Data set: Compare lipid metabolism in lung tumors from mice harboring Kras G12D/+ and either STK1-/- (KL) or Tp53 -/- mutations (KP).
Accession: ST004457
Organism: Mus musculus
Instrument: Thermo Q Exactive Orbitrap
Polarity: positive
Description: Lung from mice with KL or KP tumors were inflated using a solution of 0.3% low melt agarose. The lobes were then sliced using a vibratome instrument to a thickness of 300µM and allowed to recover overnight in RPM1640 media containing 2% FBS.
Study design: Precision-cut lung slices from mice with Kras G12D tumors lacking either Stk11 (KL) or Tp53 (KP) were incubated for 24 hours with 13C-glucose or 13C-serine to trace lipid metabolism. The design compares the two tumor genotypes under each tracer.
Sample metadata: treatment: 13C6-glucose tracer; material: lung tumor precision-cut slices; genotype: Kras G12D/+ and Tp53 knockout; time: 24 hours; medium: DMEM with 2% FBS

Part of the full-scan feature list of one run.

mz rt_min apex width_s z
1529.237 12.92 4.9e5 6 1
860.613 12.93 7.9e5 18 1
1356.909 12.93 7.2e5 4 1
1545.231 12.93 6.3e5 6 1
1576.272 12.93 5.9e5 8 -
562.531 12.93 5.0e5 5 -
770.558 12.93 4.8e5 13 -
599.575 12.94 4.7e5 5 -
783.600 12.95 1.5e6 6 1
824.710 12.95 1.1e6 8 -
560.524 12.95 6.3e5 3 1
1339.882 12.96 2.8e6 8 1
567.498 12.96 1.4e6 7 1
849.624 12.96 9.3e5 8 1
972.734 12.97 4.0e6 6 1
589.480 12.97 1.3e6 5 -
756.553 12.97 6.4e5 24 -
740.557 12.97 5.2e5 15 -
592.490 12.97 4.8e5 5 -
862.632 12.98 1.8e6 6 1
570.508 12.98 6.6e5 7 -
790.574 12.98 6.5e5 5 -
821.587 12.98 5.2e5 5 -
834.712 12.99 3.0e6 5 1
828.692 12.99 2.0e6 6 1
764.607 12.99 1.6e6 7 -
760.621 12.99 1.5e6 7 -
826.631 12.99 9.2e5 9 -
520.472 12.99 6.9e5 6 1
954.723 12.99 5.0e5 6 1
846.636 12.99 4.9e5 9 -
618.581 13.00 1.8e6 7 1
666.639 13.00 1.0e6 6 1
818.589 13.00 7.4e5 30 -
671.583 13.00 6.2e5 7 -
590.483 13.00 5.9e5 7 -
600.571 13.00 1.8e6 5 1
788.544 13.00 1.2e6 24 -
678.602 13.00 1.0e6 5 1
641.514 13.01 3.6e6 5 1
644.523 13.01 3.3e6 5 1
663.495 13.01 2.6e6 5 1
696.613 13.01 2.6e6 5 1
666.505 13.01 2.1e6 5 1
616.529 13.01 2.0e6 5 1
761.587 13.01 2.0e6 4 -
626.513 13.01 1.7e6 5 1
623.503 13.01 1.6e6 5 1
673.590 13.01 6.3e5 5 -
1361.864 13.01 6.0e5 9 1
827.635 13.01 5.1e5 8 -
667.570 13.01 4.9e5 5 -
775.594 13.02 2.8e6 7 1
580.566 13.02 9.4e5 5 1
612.592 13.02 6.1e5 13 -
743.577 13.02 5.1e5 15 -
804.626 13.02 4.6e5 12 -
917.673 13.03 1.1e6 7 1
846.599 13.03 8.3e5 5 1
824.665 13.03 6.2e5 7 -
562.555 13.04 9.3e5 6 1
827.674 13.04 7.7e5 9 1
826.671 13.04 7.0e5 6 -
836.614 13.05 2.2e6 9 1
914.663 13.05 7.9e5 7 -
825.668 13.05 6.2e5 7 -
888.647 13.06 1.2e6 6 1
829.679 13.06 8.6e5 10 1
801.729 13.06 5.9e5 12 -
811.606 13.06 1.8e6 12 -
836.542 13.07 1.2e6 69 -
844.605 13.07 8.4e5 45 1
776.616 13.08 3.6e6 7 1
848.652 13.08 1.3e6 13 1
823.661 13.08 6.7e5 8 -
859.666 13.08 6.6e5 7 1
744.634 13.08 6.6e5 13 -
797.716 13.08 6.5e5 9 -
895.680 13.08 6.2e5 6 1
762.528 13.08 5.7e5 24 -
758.221 13.09 4.9e6 5 1
867.717 13.09 1.7e6 19 1
841.698 13.09 7.5e5 11 -
792.590 13.09 6.4e5 12 1
639.495 13.10 5.1e6 6 1
602.513 13.10 4.5e6 5 1
642.505 13.10 4.3e6 5 1
655.469 13.10 9.5e5 5 1
658.480 13.10 6.7e5 5 1
801.647 13.10 6.6e5 10 -
770.650 13.10 6.1e5 18 -
781.630 13.10 5.5e5 14 -
559.493 13.10 5.3e5 27 -
871.624 13.10 5.0e5 35 -
645.577 13.10 5.0e5 4 -
756.590 13.11 4.3e6 7 1
804.591 13.11 2.0e6 14 1
792.566 13.11 8.6e5 35 -
837.546 13.11 7.6e5 51 -
870.667 13.11 5.3e5 9 1
819.592 13.11 5.2e5 27 -
798.637 13.12 4.4e6 10 1
810.681 13.12 1.0e6 5 -
592.530 13.12 6.4e5 4 -
865.710 13.12 5.2e5 20 -
689.644 13.12 5.0e5 6 -
572.525 13.13 1.3e6 6 1
780.627 13.13 1.0e6 9 -
758.646 13.13 4.9e5 6 -
537.487 13.13 2.3e6 6 1
867.657 13.13 2.2e6 16 1
782.597 13.13 2.0e6 5 -
531.462 13.13 1.2e6 26 -
540.497 13.13 9.3e5 6 1
617.563 13.13 6.0e5 6 -
703.645 13.13 6.0e5 7 1
793.570 13.13 5.4e5 21 -
630.599 13.13 5.1e5 6 -
666.579 13.14 4.4e6 6 1
768.589 13.14 2.4e6 15 1
813.547 13.14 1.6e6 25 1
625.590 13.14 1.2e6 6 -
667.529 13.14 1.2e6 6 1
689.511 13.14 1.1e6 6 1
799.605 13.14 1.0e6 9 -
870.621 13.14 9.7e5 27 -
692.521 13.14 8.4e5 7 1
590.552 13.14 8.3e5 6 1
670.539 13.14 7.4e5 6 1
619.570 13.14 7.1e5 6 -
649.518 13.14 6.0e5 5 -
682.553 13.14 5.2e5 6 -
648.627 13.14 4.6e5 6 -
618.505 13.15 5.0e6 6 1
593.514 13.15 3.2e6 6 1
596.524 13.15 2.2e6 6 1
823.639 13.15 2.0e6 13 -
623.584 13.15 1.4e6 6 1
631.469 13.15 1.2e6 5 1
621.577 13.15 1.0e6 6 -
634.480 13.15 9.5e5 5 1
622.580 13.15 8.0e5 5 -
648.611 13.15 8.0e5 5 -
1193.825 13.15 7.3e5 6 -
620.574 13.15 7.2e5 4 -
588.548 13.15 6.5e5 7 -
697.606 13.15 5.5e5 5 1
948.734 13.15 4.7e5 6 1
706.575 13.16 1.2e6 6 1
1177.828 13.17 5.0e5 6 -
761.588 13.18 1.9e6 13 -
857.710 13.18 7.5e5 7 -
789.547 13.18 5.8e5 26 -
992.756 13.18 5.0e5 7 -
843.657 13.20 4.2e6 10 1
751.631 13.20 4.0e6 7 1
803.682 13.20 7.5e5 12 -
517.446 13.20 5.4e5 24 -
802.632 13.20 4.1e6 8 1
696.613 13.20 1.2e6 6 1
872.615 13.20 8.6e5 5 1
1122.773 13.20 7.5e5 4 1
847.669 13.20 7.5e5 13 -
974.750 13.20 7.4e5 5 1
917.673 13.21 1.4e6 6 1
805.643 13.21 1.3e6 6 -
763.594 13.21 1.2e6 13 1
986.790 13.21 6.1e5 5 1
914.663 13.22 1.6e6 6 1
802.572 13.22 1.4e6 7 1
587.548 13.22 1.3e6 7 -
774.627 13.22 1.1e6 4 -
753.636 13.22 7.3e5 7 -
589.554 13.22 7.3e5 7 -
960.734 13.22 7.3e5 6 -
1460.142 13.22 5.0e5 5 1
783.601 13.23 3.7e6 6 1
646.539 13.23 2.7e6 6 1
668.521 13.23 1.5e6 5 1
698.630 13.23 5.2e5 6 -
1510.155 13.23 4.8e5 5 -
678.602 13.23 4.8e5 4 -
699.632 13.23 4.7e5 4 -
625.518 13.24 1.6e6 5 1
643.529 13.25 3.0e6 6 1
665.511 13.25 1.7e6 6 1
628.528 13.25 1.2e6 5 1
825.683 13.26 5.6e6 7 1
664.623 13.26 4.6e6 6 1
827.662 13.26 3.0e6 9 1
620.597 13.26 1.5e6 6 1
761.588 13.26 1.2e6 5 1
785.607 13.26 9.6e5 5 -
601.486 13.26 5.2e5 23 -
698.254 13.27 4.3e6 5 1
710.571 13.27 1.9e6 12 1
780.626 13.27 6.8e5 5 -
806.647 13.27 1.9e6 4 1
796.702 13.27 1.3e6 8 -
806.603 13.27 1.1e6 11 -
1136.803 13.27 1.1e6 6 1
702.587 13.27 1.0e6 7 1
622.613 13.27 9.4e5 5 1
805.739 13.27 5.9e5 3 -
602.565 13.27 5.5e5 6 -
772.675 13.28 4.8e6 4 1
794.699 13.28 3.8e6 5 -
766.655 13.28 2.9e6 5 1
608.527 13.28 1.7e6 5 1
619.529 13.28 1.6e6 7 1
713.581 13.28 1.5e6 9 1
644.521 13.28 1.3e6 5 1
775.668 13.28 1.3e6 6 1
604.602 13.28 1.3e6 5 1
626.572 13.28 1.2e6 8 1
776.689 13.28 1.1e6 5 1
864.707 13.28 1.0e6 21 -
806.735 13.28 8.0e5 8 -
567.528 13.28 6.4e5 5 -
666.545 13.28 6.3e5 5 -
582.581 13.28 5.8e5 5 1
771.670 13.28 4.9e5 3 -
721.559 13.28 4.9e5 9 -
566.513 13.28 4.6e5 5 -
641.511 13.29 2.4e6 4 1
616.529 13.29 1.9e6 5 1
716.603 13.29 1.2e6 6 1
598.540 13.29 1.1e6 8 -
632.597 13.29 8.0e5 4 1
893.672 13.30 5.4e6 6 1
604.529 13.30 4.8e6 5 1
689.582 13.30 1.7e6 8 1
777.648 13.30 1.6e6 7 1
735.598 13.30 1.4e6 6 1
622.539 13.30 1.1e6 7 1
719.613 13.30 1.1e6 7 1
563.503 13.30 8.4e5 6 1
614.586 13.30 6.2e5 5 1
682.634 13.30 5.9e5 6 1
684.577 13.30 5.6e5 8 1
686.571 13.31 2.4e6 11 1
745.621 13.31 9.6e5 6 1
832.660 13.31 7.0e5 10 -
540.535 13.31 5.8e5 5 -
785.616 13.32 1.9e6 6 1
846.636 13.32 8.5e5 5 1
897.685 13.32 8.3e5 5 1
672.554 13.32 5.0e5 7 -
1074.773 13.32 4.9e5 5 1
782.604 13.33 5.0e6 11 1
718.610 13.33 2.3e6 6 -
779.654 13.33 4.9e5 5 -
811.749 13.33 4.6e5 4 -
801.714 13.34 3.0e6 5 1
795.698 13.34 1.9e6 9 -
648.628 13.34 1.3e6 6 1
797.701 13.34 2.3e6 6 1
805.729 13.34 1.9e6 5 -
850.667 13.34 1.7e6 6 1
630.617 13.34 1.7e6 6 1
792.669 13.34 1.4e6 5 1
802.687 13.34 8.9e5 4 1
807.737 13.34 7.7e5 6 1
869.672 13.35 4.5e6 14 1
1276.353 13.35 2.7e6 13 1
1574.329 13.35 1.4e6 4 1
771.637 13.36 5.5e6 7 1
1281.349 13.36 1.0e6 15 -
577.574 13.37 2.5e6 7 1
748.586 13.37 1.2e6 7 1
830.605 13.37 7.0e5 6 -
1680.342 13.37 5.0e5 7 1
833.663 13.38 5.8e5 11 2
1587.312 13.38 5.5e5 4 1
873.687 13.39 7.5e5 14 -
821.733 13.39 5.9e5 7 -
828.646 13.39 5.9e5 12 -
1282.348 13.39 5.9e5 13 -
820.707 13.40 4.0e6 17 1
756.589 13.40 3.1e6 15 1
829.735 13.40 2.1e6 15 1
1280.350 13.40 1.6e6 13 -
782.595 13.40 1.2e6 3 -
1604.310 13.40 5.7e5 6 -
823.716 13.41 3.2e6 9 1
1635.419 13.41 1.1e6 6 1
1593.265 13.41 7.7e5 7 1
1547.246 13.41 4.6e5 8 1
1648.341 13.41 7.5e5 5 1
833.155 13.41 7.2e5 8 1
834.753 13.41 5.8e5 6 -
831.607 13.41 4.6e5 7 -
1638.350 13.42 5.8e5 3 2
793.642 13.43 4.0e6 8 -
825.723 13.43 3.6e6 9 1
851.639 13.43 2.0e6 14 1
848.650 13.43 1.6e6 9 1
825.748 13.43 8.9e5 6 -
1603.305 13.43 6.7e5 5 -
872.734 13.43 5.4e5 10 -
872.684 13.44 9.2e5 14 -
824.614 13.46 3.5e6 7 1
794.644 13.46 2.2e6 8 1
827.628 13.46 6.7e5 3 -
799.640 13.46 6.6e5 6 -
853.643 13.46 5.4e5 12 -
565.566 13.47 9.9e5 14 -
827.626 13.47 8.9e5 5 -
871.679 13.47 1.8e6 14 -
626.635 13.47 1.2e6 6 -
608.624 13.47 8.8e5 5 -
777.610 13.47 7.1e5 6 -
744.634 13.47 5.6e5 12 -
776.607 13.47 5.2e5 9 -
649.623 13.48 1.5e6 4 1
609.617 13.49 4.0e6 5 1
607.610 13.49 2.6e6 5 -
598.580 13.49 2.4e6 5 -
624.556 13.49 7.4e5 7 1
648.555 13.49 7.3e5 7 -
584.563 13.49 7.1e5 7 1
803.663 13.49 6.7e5 7 -
616.579 13.49 5.8e5 6 -
608.552 13.49 5.7e5 6 -
596.604 13.49 5.2e5 3 -
601.590 13.50 5.7e6 5 1
613.630 13.50 4.9e6 5 1
615.637 13.50 4.8e6 5 1
603.598 13.50 4.1e6 4 1
582.607 13.50 3.6e6 6 1
774.600 13.50 3.4e6 8 1
597.577 13.50 3.3e6 5 -
600.587 13.50 3.3e6 5 -
572.523 13.50 2.6e6 5 1
595.570 13.50 1.9e6 5 -
596.574 13.50 1.6e6 5 -
584.614 13.50 1.6e6 5 -
593.563 13.50 1.1e6 6 -
614.572 13.50 9.3e5 5 1
758.605 13.50 9.0e5 9 -
604.539 13.50 7.2e5 6 -
644.561 13.50 5.9e5 6 -
874.668 13.50 5.2e5 7 -
888.646 13.50 5.2e5 6 -
651.553 13.50 4.9e5 4 -
562.540 13.51 5.5e6 5 -
569.514 13.51 5.1e6 5 1
599.584 13.51 4.9e6 5 -
572.573 13.51 4.7e6 5 -
570.567 13.51 4.6e6 6 1
594.505 13.51 4.5e6 6 1
782.606 13.51 4.0e6 8 1
560.533 13.51 3.4e6 6 -
573.577 13.51 3.0e6 5 -
617.644 13.51 2.6e6 5 1
561.536 13.51 2.6e6 5 -
806.607 13.51 2.5e6 10 1
607.469 13.51 1.9e6 5 1
558.526 13.51 1.9e6 5 -
788.616 13.51 1.8e6 16 1
608.614 13.51 1.7e6 5 -
559.530 13.51 1.7e6 5 -
619.651 13.51 1.1e6 5 -
594.567 13.51 1.0e6 5 -
1161.006 13.51 9.8e5 4 1
610.479 13.51 8.4e5 5 1
611.624 13.52 4.5e6 6 1
563.543 13.52 4.2e6 5 -
575.583 13.52 4.2e6 5 -
1163.013 13.52 1.2e6 4 1
744.589 13.52 8.0e5 9 -
1160.002 13.52 7.8e5 5 -
618.586 13.52 5.0e5 7 -
598.611 13.52 4.7e5 3 -
836.696 13.53 1.5e6 5 1
606.545 13.53 7.9e5 5 -
802.660 13.53 6.7e5 13 -
627.565 13.53 5.0e5 4 -
759.608 13.53 5.0e5 7 -
819.657 13.54 3.8e6 9 1
794.707 13.54 3.0e6 7 1
844.720 13.54 2.7e6 11 -
509.492 13.54 2.4e6 6 1
544.530 13.54 1.0e6 6 1
764.599 13.54 5.5e5 13 -
824.652 13.54 5.0e6 9 1
792.702 13.54 4.3e6 6 -
786.682 13.54 1.8e6 5 -
846.621 13.54 1.6e6 47 1
824.703 13.54 8.9e5 4 -
624.628 13.54 6.6e5 5 1
549.487 13.54 6.5e5 8 -
645.544 13.54 6.4e5 7 -
527.503 13.55 1.9e6 5 1
833.749 13.55 9.4e5 16 -
797.654 13.55 5.7e5 10 -
798.657 13.55 5.0e5 6 -
800.653 13.57 3.4e6 12 1
669.658 13.57 6.2e5 6 -
789.620 13.57 5.9e5 5 -
